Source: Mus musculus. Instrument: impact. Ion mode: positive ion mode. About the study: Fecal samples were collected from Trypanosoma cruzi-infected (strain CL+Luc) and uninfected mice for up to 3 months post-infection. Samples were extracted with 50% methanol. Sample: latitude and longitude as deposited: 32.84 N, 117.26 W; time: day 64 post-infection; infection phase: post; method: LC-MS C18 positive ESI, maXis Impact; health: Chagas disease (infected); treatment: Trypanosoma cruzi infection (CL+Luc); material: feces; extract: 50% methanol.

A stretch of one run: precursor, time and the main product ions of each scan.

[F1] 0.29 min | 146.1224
major, above 50% of base peak at m/z 84.087.
moderate, 15-50% at m/z 84.050 100.118.
minor, below 15% at m/z 67.060 70.071 85.093 87.050 146.122.

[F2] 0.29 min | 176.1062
major, above 50% of base peak at m/z 70.072.
moderate, 15-50% at m/z 98.066 113.076.
minor, below 15% at m/z 68.056 71.056 71.076 84.051 84.086 87.050 101.014 102.060 104.112 110.103 114.060 116.075 118.929 119.024 120.959 128.113 130.102 131.024 133.039 136.934 153.018 154.947 156.980 159.081 160.052 172.960.

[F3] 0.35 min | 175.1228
major, above 50% of base peak at m/z 70.071.
moderate, 15-50% at m/z 113.075.
minor, below 15% at m/z 68.056 69.039 72.089 84.051 84.086 84.965 85.091 86.064 87.000 98.067 98.981 101.014 105.007 114.061 116.074 119.021 120.987 123.017 130.103 131.006 131.024 133.040 136.936 138.974 146.034 149.017 154.947 159.082 161.034.

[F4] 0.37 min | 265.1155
major, above 50% of base peak at m/z 122.076.
moderate, 15-50% at m/z 144.053 218.988.
minor, below 15% at m/z 81.051 98.981 101.014 113.035 116.991 119.024 123.080 126.042 129.008 131.023 136.067 143.024 144.987 145.042 147.018 153.012 154.972 155.024 161.035 162.998 163.999 164.998 171.018 172.983 173.034 182.968 185.032 190.993 191.996 192.992 200.978 219.989 220.987.

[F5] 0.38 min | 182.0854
major, above 50% of base peak at m/z 91.060 95.055 136.081.
moderate, 15-50% at m/z 105.050 107.055 119.054 123.049.
minor, below 15% at m/z 77.044 84.085 92.063 97.974 101.013 102.976 103.059 104.112 109.070 110.077 113.013 118.070 120.058 120.986 131.024 135.097 138.967 147.048 149.036 154.992 156.978 157.005 157.981 162.998 163.998 164.995 171.031 172.999 174.990.

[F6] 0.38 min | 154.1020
major, above 50% of base peak at m/z 95.066.
moderate, 15-50% at m/z 88.997 107.007.
minor, below 15% at m/z 68.057 69.989 70.986 83.022 83.067 84.069 84.087 86.999 87.998 96.067 102.027 105.008 106.009 106.073 110.041 110.076 112.012 112.093 118.038 118.926 123.018 124.020 125.016 128.024 129.025 130.021 131.023 134.064 135.039 136.020 137.047 147.035 148.033.

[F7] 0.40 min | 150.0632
major, above 50% of base peak at m/z 84.050 86.998 105.009 123.020.
moderate, 15-50% at m/z 61.016 68.988 82.020 96.994 100.030 102.062 128.024 146.035.
minor, below 15% at m/z 74.029 84.088 85.033 85.054 87.031 87.997 98.982 104.059 106.010 107.005 110.014 110.039 113.011 118.042 119.022 125.016 129.028 133.035 148.138.

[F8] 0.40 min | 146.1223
major, above 50% of base peak at m/z 84.050 84.087 100.117.
moderate, 15-50% at m/z 85.095.
minor, below 15% at m/z 56.058 70.072 85.052 86.102 87.051 98.981 101.120 112.028 113.036 146.124.

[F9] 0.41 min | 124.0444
major, above 50% of base peak at m/z 80.056 124.045.
moderate, 15-50% at m/z 78.041 96.049.
minor, below 15% at m/z 77.045 79.046 84.967 106.034.

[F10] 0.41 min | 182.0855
major, above 50% of base peak at m/z 91.060 119.054 123.049 136.081.
moderate, 15-50% at m/z 95.055 105.049 107.055.
minor, below 15% at m/z 77.045 84.086 92.062 97.974 103.059 104.111 108.086 109.069 113.014 113.969 117.065 118.070 120.059 124.052 131.023 135.096 137.085 138.969 147.049 149.035 154.990 156.981 165.058 173.003 174.990.

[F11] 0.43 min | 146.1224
major, above 50% of base peak at m/z 84.087 100.117.
moderate, 15-50% at m/z 84.051 85.094.
minor, below 15% at m/z 70.071 80.055 86.102 87.050 91.060 101.119 102.062 102.096 113.033 130.089 146.125.

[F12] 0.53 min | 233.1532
major, above 50% of base peak at m/z 86.102.
moderate, 15-50% at m/z 84.051 84.087 98.980 110.077.
minor, below 15% at m/z 69.076 70.070 84.967 87.106 95.068 102.059 102.974 116.075 116.991 119.025 129.030 129.107 130.089 131.025 133.041 143.022 146.064 155.032 158.015 161.033 162.078 173.035 174.996 177.012 182.991 185.045 186.011 186.055 198.936 203.055.

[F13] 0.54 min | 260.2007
major, above 50% of base peak at m/z 84.087 130.054.
moderate, 15-50% at m/z 84.051 86.102 130.091 147.081 195.116 213.127.
minor, below 15% at m/z 70.071 72.088 84.965 85.093 87.102 96.050 110.061 114.058 116.076 128.034 129.009 129.107 142.056 143.024 143.123 144.057 147.016 147.118 161.035 162.066 168.111 170.087 189.017 196.122 215.146 234.958 235.958 254.058.

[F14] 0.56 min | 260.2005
major, above 50% of base peak at m/z 84.087.
moderate, 15-50% at m/z 86.103 130.055.
minor, below 15% at m/z 70.072 72.087 84.050 85.091 102.060 110.076 114.060 116.077 128.031 129.007 129.107 130.091 131.059 142.054 143.123 147.021 147.082 147.119 149.070 162.066 168.106 170.086 195.117 196.116 197.170 198.115 213.127 214.131 234.957 236.045 243.175 246.085 254.058.

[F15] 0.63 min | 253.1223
major, above 50% of base peak at m/z 136.068 137.051.
moderate, 15-50% at m/z 84.088 120.085 123.049 129.108 149.075 165.060 234.955.
minor, below 15% at m/z 84.050 86.101 102.061 103.061 110.077 113.112 118.072 119.041 122.069 130.091 138.051 141.107 144.049 147.048 147.118 150.060 161.077 163.054 166.058 166.094 174.990 175.123 182.080 193.065 195.117 216.952 236.950.

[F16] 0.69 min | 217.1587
major, above 50% of base peak at m/z 72.087.
moderate, 15-50% at m/z 70.072 84.087 86.103 130.090.
minor, below 15% at m/z 73.091 74.066 84.050 84.967 110.077 116.075 118.093 120.084 124.029 126.042 129.107 136.937 138.031 154.946 190.964 198.931 202.101 207.019 211.017.

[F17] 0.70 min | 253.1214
major, above 50% of base peak at m/z 136.079 137.051 234.956.
moderate, 15-50% at m/z 84.087 118.070 120.086 123.049 130.090 144.049 149.076 161.076 163.057 165.059 193.064.
minor, below 15% at m/z 84.050 91.062 103.058 110.075 113.112 117.061 119.052 121.072 129.107 141.106 147.048 147.115 150.057 150.095 162.061 172.044 174.993 195.118 198.934 207.074 208.065 216.946.

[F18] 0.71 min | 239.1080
major, above 50% of base peak at m/z 136.081.
moderate, 15-50% at m/z 84.087 91.061 119.055 123.050 165.061 179.061.
minor, below 15% at m/z 70.069 84.052 86.102 95.053 110.077 118.925 120.058 121.069 129.106 130.091 137.087 146.066 147.050 147.114 162.060 167.079 168.079 182.088 186.936 188.928 192.110 201.928 203.945 204.951 224.094 237.126.

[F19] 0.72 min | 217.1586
major, above 50% of base peak at m/z 72.088.
moderate, 15-50% at m/z 84.086 86.102.
minor, below 15% at m/z 70.071 73.091 84.050 84.966 98.982 110.074 112.996 116.076 120.067 125.077 128.113 129.108 130.058 130.092 136.934 154.945 172.957 202.101.

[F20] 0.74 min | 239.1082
major, above 50% of base peak at m/z 136.080 179.061.
moderate, 15-50% at m/z 84.085 91.060 110.076 119.053 123.049 147.048 165.058.
minor, below 15% at m/z 95.057 107.054 112.042 119.081 120.087 121.071 129.107 137.064 146.065 146.101 147.118 149.111 167.921 168.963 169.939 175.043 176.083 182.083 185.931 186.939 193.071 195.114 201.927 203.941 224.095 236.953 237.129.

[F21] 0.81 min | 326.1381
major, above 50% of base peak at m/z 136.080 182.086.
moderate, 15-50% at m/z 84.087 110.076 120.084 132.086 165.059 193.102 239.110 263.910.
minor, below 15% at m/z 70.033 86.102 105.077 116.075 117.070 119.052 122.077 123.050 127.045 129.108 130.070 130.091 150.074 166.066 178.092 183.114 195.087 207.000 282.180.

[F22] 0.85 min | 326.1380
major, above 50% of base peak at m/z 136.082 165.060.
moderate, 15-50% at m/z 110.077 132.086 182.086 193.102.
minor, below 15% at m/z 84.087 116.075 117.068 120.087 129.108 130.070 130.091 140.075 145.064 147.118 150.093 156.081 157.081 166.090 167.097 178.091 202.038 236.966 239.106 245.900 263.907.

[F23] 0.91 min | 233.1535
major, above 50% of base peak at m/z 74.066 86.103.
moderate, 15-50% at m/z 84.086 132.017 132.107 216.944.
minor, below 15% at m/z 72.088 84.049 84.965 91.059 103.059 110.078 116.076 126.135 128.111 128.990 129.108 130.071 134.948 136.049 142.127 143.123 155.062 159.095 160.081 168.980 174.988 187.146 198.935 203.948 229.008.

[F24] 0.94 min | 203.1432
major, above 50% of base peak at m/z 86.103.
moderate, 15-50% at m/z 132.106 174.990.
minor, below 15% at m/z 84.051 84.089 98.065 115.062 120.086 130.068 132.086 156.979 166.965 177.984 184.972 194.993.

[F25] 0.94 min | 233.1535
major, above 50% of base peak at m/z 74.066 86.102.
moderate, 15-50% at m/z 110.078 116.077 132.106 187.150 198.936 216.945.
minor, below 15% at m/z 84.050 87.107 120.086 129.107 142.128 168.927 180.925 183.916 201.925 203.941.

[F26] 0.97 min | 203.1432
major, above 50% of base peak at m/z 86.102.
moderate, 15-50% at m/z 132.107 174.989.
minor, below 15% at m/z 70.072 84.085 91.061 130.070 138.968 143.077 156.980 157.080 158.972 177.983 184.977.

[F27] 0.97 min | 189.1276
major, above 50% of base peak at m/z 86.103.
moderate, 15-50% at m/z 84.087 87.108 132.107.
minor, below 15% at m/z 69.076 90.954 130.092 160.080.

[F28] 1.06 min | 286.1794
major, above 50% of base peak at m/z 146.065 188.075.
moderate, 15-50% at m/z 86.102 118.069 132.086 144.085 147.070 189.080 244.939 263.910.
minor, below 15% at m/z 70.072 72.088 84.090 110.077 116.076 123.051 129.107 130.088 141.109 143.075 145.091 152.065 157.085 159.097 160.078 170.066 174.100 189.053 215.142 234.956 252.961 262.952 282.033.

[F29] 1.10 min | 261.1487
major, above 50% of base peak at m/z 84.050 86.102.
moderate, 15-50% at m/z 84.087 102.060 132.108 197.134 234.957.
minor, below 15% at m/z 70.071 83.065 85.034 85.054 87.106 110.073 120.085 128.994 129.070 129.108 130.090 133.110 143.120 147.120 152.112 194.914 198.935 212.924 216.950 217.944 218.962 230.935 235.956 236.952 242.154 243.136 244.939 248.943 252.966.

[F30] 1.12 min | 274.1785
major, above 50% of base peak at m/z 234.956.
moderate, 15-50% at m/z 86.102 198.935 216.946 252.966.
minor, below 15% at m/z 84.086 84.968 110.074 129.105 130.091 136.079 146.018 157.138 212.921 235.956 236.962.

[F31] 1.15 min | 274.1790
major, above 50% of base peak at m/z 234.956.
moderate, 15-50% at m/z 86.103 216.945 252.965.
minor, below 15% at m/z 70.072 84.087 130.092 143.122 157.138 174.990 185.016 198.935 235.955 246.912 272.184.

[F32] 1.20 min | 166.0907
major, above 50% of base peak at m/z 84.966 103.060 120.086.
moderate, 15-50% at m/z 91.060 142.988.
minor, below 15% at m/z 77.045 79.059 93.076 102.974 104.064 105.047 120.985 133.982 134.949.

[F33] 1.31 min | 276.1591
major, above 50% of base peak at m/z 234.955.
moderate, 15-50% at m/z 216.945 252.966.
minor, below 15% at m/z 84.966 86.102 132.106 136.077 143.123 146.071 189.127 198.936 213.927 230.930 235.956 236.954 248.944.

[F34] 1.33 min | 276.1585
major, above 50% of base peak at m/z 234.955.
moderate, 15-50% at m/z 216.945 252.967.
minor, below 15% at m/z 84.088 84.966 86.103 98.984 117.071 120.087 129.110 132.107 136.080 143.121 152.957 157.139 169.938 174.988 185.933 189.127 198.936 201.926 203.942 213.926 235.956 236.953 248.948 253.965 254.969 257.969.

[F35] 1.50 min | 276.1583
major, above 50% of base peak at m/z 234.955.
moderate, 15-50% at m/z 252.967.
minor, below 15% at m/z 72.087 84.085 84.968 86.102 91.060 100.081 117.072 118.091 120.086 121.067 129.108 130.069 132.107 136.081 143.123 175.090 194.913 198.936 199.938 201.932 213.925 216.945 234.921 235.954 236.954 248.944 253.961 254.961 259.145.

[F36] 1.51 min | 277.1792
major, above 50% of base peak at m/z 234.955.
moderate, 15-50% at m/z 100.082 118.091 216.946 252.968.
minor, below 15% at m/z 70.073 82.070 84.050 84.078 84.967 86.104 91.061 101.087 110.077 116.078 120.086 128.077 132.108 134.949 136.080 147.101 152.956 188.978 192.035 198.935 203.943 212.920 230.935 235.955 236.955 248.945 253.965 266.960.

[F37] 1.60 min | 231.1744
major, above 50% of base peak at m/z 86.102.
moderate, 15-50% at m/z 69.076 72.087.
minor, below 15% at m/z 84.087 84.966 129.105 130.072 132.108 146.098 158.933 174.987 182.940 186.938 194.951 200.952 212.924.

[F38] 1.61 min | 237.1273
major, above 50% of base peak at m/z 120.086 234.955.
moderate, 15-50% at m/z 216.944.
minor, below 15% at m/z 84.087 103.059 121.091 129.105 131.003 140.007 144.081 150.060 151.928 156.981 166.089 169.937 174.989 183.917 185.932 186.939 198.936 199.934 201.925 203.944 204.952 213.924 218.947.

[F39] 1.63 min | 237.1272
major, above 50% of base peak at m/z 120.086 234.955.
minor, below 15% at m/z 84.086 103.061 107.055 110.077 129.105 166.088 167.924 169.938 174.988 183.913 184.976 185.926 186.938 198.933 201.931 203.944 204.952 216.945 235.150.

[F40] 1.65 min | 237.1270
major, above 50% of base peak at m/z 120.086 234.955.
moderate, 15-50% at m/z 166.091 216.946.
minor, below 15% at m/z 103.060 107.055 121.089 131.054 144.085 158.017 159.002 168.930 168.980 169.938 174.988 183.917 185.933 186.938 198.935 200.948 203.941 204.949 213.928 217.939 235.149.
